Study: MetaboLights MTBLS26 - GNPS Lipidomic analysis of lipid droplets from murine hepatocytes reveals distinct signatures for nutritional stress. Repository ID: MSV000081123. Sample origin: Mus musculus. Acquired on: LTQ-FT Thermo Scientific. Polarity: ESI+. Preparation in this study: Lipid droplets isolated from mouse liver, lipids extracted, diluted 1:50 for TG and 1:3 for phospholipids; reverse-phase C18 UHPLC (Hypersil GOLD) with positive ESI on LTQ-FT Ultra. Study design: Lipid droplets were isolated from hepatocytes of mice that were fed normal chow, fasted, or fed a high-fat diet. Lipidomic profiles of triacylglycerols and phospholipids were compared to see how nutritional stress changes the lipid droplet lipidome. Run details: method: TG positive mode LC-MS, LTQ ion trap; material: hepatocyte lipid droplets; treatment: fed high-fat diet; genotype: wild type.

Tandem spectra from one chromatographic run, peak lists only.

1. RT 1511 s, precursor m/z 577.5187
265.168[100]
239.015[35]
247.165[30]
313.201[24]
321.300[16]
503.381[15]
149.025[13]
134.952[11]
163.123[8]
150.955[7]
164.990[7]
136.961[5]
221.089[4]
177.060[4]
297.207[3]
521.380[3]
179.008[3]
152.968[3]
191.190[2]
205.089[2]
285.137[2]

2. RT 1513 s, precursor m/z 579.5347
239.069[100]
266.206[78]
265.202[65]
267.136[57]
137.010[25]
151.103[24]
248.196[21]
221.012[19]
165.004[18]
249.169[16]
253.121[16]
247.170[16]
240.055[14]
322.344[14]
313.188[14]
323.244[11]
314.232[11]
149.035[10]
179.157[8]
134.965[7]
321.266[7]
504.409[7]
136.062[6]
152.952[6]
166.115[6]
150.077[6]
325.360[5]
152.004[5]
138.854[5]
295.193[5]
297.194[4]
163.118[4]
257.067[4]
153.980[3]
241.207[3]
167.100[3]

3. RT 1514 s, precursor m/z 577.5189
265.172[100]
239.067[31]
247.154[29]
313.177[18]
134.977[14]
321.208[14]
503.443[14]
149.044[10]
151.055[8]
163.007[7]
165.126[7]
137.020[6]
221.030[5]
297.270[3]
208.931[3]
177.107[3]
303.246[3]
295.322[2]
521.308[2]
191.246[2]
223.092[2]
173.167[2]

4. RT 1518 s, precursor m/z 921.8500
621.697[100]
620.711[65]
578.678[36]
606.696[28]
592.643[28]
633.540[27]
593.658[26]
579.733[26]
904.989[24]
581.529[22]
735.174[22]
632.452[22]
852.589[20]
564.683[15]
903.876[14]
580.592[14]
639.500[13]
314.229[13]
553.404[12]
847.771[12]
904.406[12]
887.229[10]
648.409[10]
604.000[7]
664.455[7]
577.727[6]
582.273[6]
619.364[6]
863.636[5]
900.909[5]

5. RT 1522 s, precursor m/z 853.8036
579.460[100]
580.467[53]
551.445[46]
552.355[29]

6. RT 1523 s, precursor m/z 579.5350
239.045[100]
266.248[81]
265.152[72]
267.165[53]
253.048[43]
150.975[35]
137.017[28]
248.155[25]
247.224[22]
314.352[21]
240.081[20]
165.027[17]
504.463[16]
249.262[15]
313.165[14]
221.101[13]
148.976[11]
134.946[11]
179.025[10]
321.242[10]
322.167[10]
323.255[9]
505.486[8]
163.099[7]
152.038[7]
297.231[6]
235.206[6]
152.991[6]
150.019[6]
138.919[5]
193.070[5]
325.261[5]
164.063[4]
222.200[4]
311.274[4]
285.288[4]

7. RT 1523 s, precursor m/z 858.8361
542.485[100]
543.462[84]
584.523[74]
585.513[57]
641.628[16]
556.473[14]
640.581[14]
602.496[13]
601.419[11]
557.610[11]
579.482[5]
574.517[5]
573.329[4]
584.010[4]
541.859[4]
264.162[3]
580.534[3]
551.304[3]

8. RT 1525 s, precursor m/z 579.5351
239.027[100]
266.193[89]
265.153[73]
267.111[63]
253.032[51]
136.985[34]
151.076[29]
239.966[25]
165.023[25]
504.414[23]
248.154[23]
313.180[19]
314.342[19]
247.204[18]
221.080[18]
249.166[15]
179.053[15]
322.262[14]
149.085[13]
323.274[13]
193.193[11]
321.161[10]
135.076[10]
235.139[9]
163.012[9]
152.907[8]
297.316[7]
137.935[6]
503.601[6]
505.519[6]
177.133[5]
325.366[5]
191.125[5]
138.920[5]
136.002[5]
149.976[5]

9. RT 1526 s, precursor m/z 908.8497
634.525[100]
578.479[82]
608.487[68]
633.543[68]
579.459[58]
607.524[55]
606.529[47]
577.469[35]
635.509[34]
580.459[28]
890.488[24]
605.471[24]
609.614[19]
625.505[17]
891.534[17]
632.563[12]
626.486[11]
604.600[7]
651.543[5]
581.514[5]
603.339[3]
631.613[3]
627.426[3]
653.377[3]
599.588[3]
652.319[2]
576.481[2]
597.593[2]

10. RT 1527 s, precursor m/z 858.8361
543.491[100]
585.541[89]
542.454[71]
584.556[49]
641.530[18]
602.437[17]
557.480[16]
556.528[13]
601.480[12]
640.541[9]
574.402[5]
573.449[5]
580.578[4]
579.648[3]

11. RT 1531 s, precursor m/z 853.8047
579.464[100]
580.466[70]
551.471[54]
552.482[40]
578.479[3]

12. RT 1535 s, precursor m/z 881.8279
607.520[100]
579.480[90]
580.488[81]
608.512[57]
578.465[49]
599.438[47]
606.505[47]
581.481[40]
625.422[34]
577.439[22]
582.497[18]
552.427[18]
551.408[16]
605.483[10]
603.479[7]
864.569[7]
863.463[7]
553.431[4]

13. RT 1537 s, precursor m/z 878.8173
577.465[100]
605.479[98]
579.468[61]
578.492[30]
604.565[21]
861.579[13]
860.780[6]
551.417[6]
603.439[5]

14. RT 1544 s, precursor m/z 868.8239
580.481[100]
579.552[48]
581.516[32]

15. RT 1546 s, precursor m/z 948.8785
580.578[100]
579.506[73]
888.644[72]
678.630[35]
902.882[19]
677.662[17]
902.294[9]
648.509[8]
608.446[6]
931.365[5]
906.635[5]
551.496[4]
649.314[4]
878.416[4]
650.681[4]
930.770[4]
552.952[4]
604.773[3]
880.777[3]

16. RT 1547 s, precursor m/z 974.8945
634.560[100]
928.720[66]
578.549[43]
633.510[32]
608.522[26]
577.407[25]
946.674[24]
607.638[16]
718.608[9]
661.540[8]
914.842[8]
606.764[7]
662.708[6]
594.500[6]
664.650[5]
605.723[4]
610.990[4]
710.190[4]
704.633[3]
906.815[3]
620.548[3]
899.039[2]
802.852[2]
884.773[2]
898.055[2]
676.593[2]
561.603[2]

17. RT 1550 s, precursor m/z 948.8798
580.583[100]
579.437[82]
888.754[66]
678.613[39]
902.516[37]
920.713[6]
608.821[6]
311.265[6]
696.632[6]
677.552[6]
582.771[6]
931.958[4]
673.137[3]
595.223[3]
603.413[3]
880.593[3]

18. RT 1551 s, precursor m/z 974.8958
928.682[100]
634.481[85]
578.480[47]
577.375[39]
946.628[36]
633.527[28]
606.598[19]
608.650[18]
607.518[12]
718.518[10]
914.960[5]
906.630[4]
957.009[4]
662.491[4]
675.769[3]
957.818[3]
689.503[3]
704.774[3]
927.655[3]
381.405[2]
632.688[2]

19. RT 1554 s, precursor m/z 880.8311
607.471[100]
579.454[74]
551.445[41]
606.529[11]
578.432[8]
580.510[6]
605.508[5]
577.542[4]
581.477[3]
863.289[2]

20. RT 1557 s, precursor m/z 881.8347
607.484[100]
579.449[74]
551.458[42]
608.486[29]
580.503[21]
552.433[11]
599.407[9]
625.436[7]
606.566[5]
577.561[4]
578.495[4]
581.530[3]

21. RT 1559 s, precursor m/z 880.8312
607.496[100]
579.505[71]
551.471[42]
606.589[19]
578.532[15]
580.514[10]
605.529[8]
577.547[7]
581.481[3]
862.645[2]

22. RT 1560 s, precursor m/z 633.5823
265.170[100]
321.246[42]
247.138[29]
369.321[24]
559.484[18]
295.138[18]
293.202[12]
377.208[10]
303.221[8]
264.225[8]
162.995[7]
149.081[7]
165.089[7]
277.257[7]
151.067[6]
177.153[6]
614.501[6]
349.288[5]
294.293[4]
351.305[4]
353.357[4]
239.141[4]
275.283[3]
615.449[3]
323.263[3]
207.134[3]
179.155[3]
191.162[2]
359.206[2]
153.067[2]

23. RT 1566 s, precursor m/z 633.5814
265.192[100]
321.269[47]
369.358[28]
247.129[23]
559.466[21]
293.222[16]
295.171[15]
264.233[12]
303.211[12]
377.330[10]
163.069[8]
277.179[8]
150.949[6]
294.312[6]
615.403[5]
614.451[5]
283.173[5]
177.198[5]
275.319[5]
349.367[5]
353.371[4]
323.348[4]
149.094[4]
179.037[4]
164.972[4]
205.199[4]
267.239[4]
193.173[4]
191.109[3]
153.091[3]
313.247[3]
239.127[3]
266.317[3]
221.139[3]
195.124[3]
367.408[3]

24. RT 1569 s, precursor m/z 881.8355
607.529[100]
579.481[73]
551.431[43]
608.505[9]
580.496[7]
552.411[4]
599.431[4]
625.474[4]
606.799[3]
578.623[2]

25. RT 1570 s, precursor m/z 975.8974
929.653[100]
635.613[71]
634.636[59]
578.545[42]
579.648[33]
609.624[25]
719.627[17]
608.587[17]
607.522[16]
958.515[15]
947.811[9]
633.273[8]
928.683[6]
870.860[5]
621.413[5]
606.685[4]
591.410[4]
561.818[3]
717.636[2]
915.364[2]

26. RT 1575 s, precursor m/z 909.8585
579.460[100]
635.499[98]
636.522[96]
578.416[69]
580.466[59]
609.490[52]
634.508[49]
610.530[43]
608.533[43]
607.533[24]
599.600[23]
627.547[21]
653.574[21]
577.432[17]
892.518[17]
606.580[16]
625.565[16]
633.590[10]
605.610[8]
631.531[6]
552.665[4]
581.430[4]
582.538[2]
626.453[2]

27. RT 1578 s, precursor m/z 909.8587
635.543[100]
579.433[97]
636.556[81]
580.532[60]
610.493[57]
578.457[56]
608.501[46]
609.480[45]
634.460[45]
627.455[43]
653.445[41]
607.593[30]
599.383[22]
577.409[22]
892.521[22]
625.467[16]
605.546[15]
597.453[8]
581.688[6]
606.575[6]
633.712[6]
626.488[5]
553.572[4]
631.734[4]
891.536[3]
603.693[2]

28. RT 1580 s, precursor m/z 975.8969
929.732[100]
634.480[50]
635.625[46]
579.535[43]
578.525[33]
608.723[17]
633.615[15]
907.663[12]
577.324[10]
958.279[10]
719.765[9]
609.543[8]
927.739[7]
931.726[5]
691.548[5]
606.597[5]
630.416[5]
663.411[4]
915.869[4]
947.671[3]
789.761[3]
855.782[3]
607.686[3]
647.593[3]
749.596[3]

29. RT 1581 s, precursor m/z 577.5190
265.163[100]
239.039[30]
247.132[27]
313.171[22]
321.221[17]
149.090[12]
134.999[11]
503.472[10]
150.918[9]
137.046[6]
165.077[5]
162.999[4]
152.982[4]
191.145[3]
297.220[3]
177.095[3]
303.203[3]
508.921[2]
223.091[2]
521.298[2]

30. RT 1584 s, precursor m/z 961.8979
662.531[100]
661.606[55]
944.661[48]
660.562[43]
632.556[34]
634.489[32]
604.616[28]
688.657[27]
633.520[25]
631.535[25]
605.509[21]
578.521[21]
606.544[20]
603.494[20]
577.519[18]
659.600[13]
687.903[9]
901.741[7]
926.886[6]
607.560[6]
664.542[5]
687.343[5]
663.551[5]
943.757[5]
575.558[4]
576.158[3]
579.408[3]
630.501[3]
705.608[2]
576.733[2]

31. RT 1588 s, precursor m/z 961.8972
662.558[100]
661.532[69]
632.534[33]
634.620[33]
944.607[33]
604.508[32]
660.576[29]
688.514[28]
633.521[27]
605.485[24]
603.531[22]
577.446[22]
659.538[22]
578.449[21]
631.464[21]
606.461[19]
687.557[18]
943.673[12]
901.673[6]
664.660[6]
607.513[6]
663.747[4]
926.737[3]
576.560[2]
858.685[2]

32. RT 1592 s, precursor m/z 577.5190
265.177[100]
247.136[34]
239.084[30]
313.214[20]
321.262[18]
134.997[14]
149.026[12]
503.437[12]
165.018[8]
150.973[8]
137.151[8]
221.017[6]
508.920[6]
163.015[6]
177.222[4]
297.204[3]
153.031[3]

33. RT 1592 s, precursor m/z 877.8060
578.428[100]
577.475[66]
604.416[60]
603.444[38]
860.219[12]
860.801[6]

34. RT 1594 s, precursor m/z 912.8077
599.417[100]
655.505[95]
629.477[45]
656.498[41]
600.453[37]
633.532[25]
577.447[19]
627.408[17]
630.477[17]
607.530[13]
578.447[10]
634.601[9]
628.484[8]
608.614[6]
605.656[3]
601.595[3]
654.942[3]

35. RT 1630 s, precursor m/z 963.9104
664.596[100]
663.519[76]
578.597[59]
605.436[46]
635.436[36]
749.170[32]
632.601[25]
606.625[25]
895.821[22]
661.776[20]
682.179[17]
662.414[17]
941.135[16]
690.631[16]
911.498[15]
636.714[14]
608.409[12]
918.489[12]
579.134[10]
749.688[9]
633.321[9]
878.780[8]
653.727[5]
691.818[5]
311.727[4]
634.818[4]
603.273[4]
625.455[4]
567.636[4]
607.364[4]

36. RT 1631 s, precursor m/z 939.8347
683.519[100]
599.418[76]
657.617[59]
655.496[46]
627.415[34]
661.578[26]
635.583[14]
577.515[12]
633.534[10]
605.481[7]
601.489[6]
629.491[5]
654.526[4]
580.605[3]
656.972[3]

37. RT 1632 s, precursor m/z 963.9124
663.596[100]
856.646[38]
664.682[35]
946.651[26]
690.566[22]
633.597[21]
662.669[20]
579.521[15]
634.550[12]
578.642[12]
945.897[12]
917.322[11]
706.600[9]
902.862[8]
681.402[7]
689.497[6]
606.590[6]
905.000[5]
918.182[4]
919.273[3]
661.545[3]
665.455[3]
690.000[3]
580.727[3]
635.545[3]
630.455[3]

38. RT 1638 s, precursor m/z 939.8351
683.488[100]
599.408[82]
655.473[48]
657.550[40]
627.548[38]
661.484[21]
635.587[17]
577.508[17]
633.603[9]
605.796[6]
601.380[5]
579.505[4]
629.623[4]
654.476[3]
626.594[2]

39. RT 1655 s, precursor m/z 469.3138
400.797[100]
469.311[26]
325.044[25]
451.210[24]
450.665[21]
422.866[10]
338.945[9]
310.938[8]
401.972[8]
408.954[7]
409.951[6]
386.895[4]
410.954[4]
452.082[3]
427.285[3]
341.042[3]
213.087[3]
449.135[3]
423.961[3]
394.870[3]
453.328[2]
441.492[2]

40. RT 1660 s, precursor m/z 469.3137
400.894[100]
451.493[38]
450.742[36]
325.058[27]
338.961[12]
401.887[12]
423.037[10]
386.836[9]
325.969[9]
453.315[7]
410.903[6]
452.207[5]
424.105[5]
426.104[5]
395.954[4]
446.322[4]
332.865[3]
408.701[3]
368.320[3]
384.053[3]
427.048[3]
224.967[3]
255.955[2]
459.960[2]
329.410[2]
424.961[2]
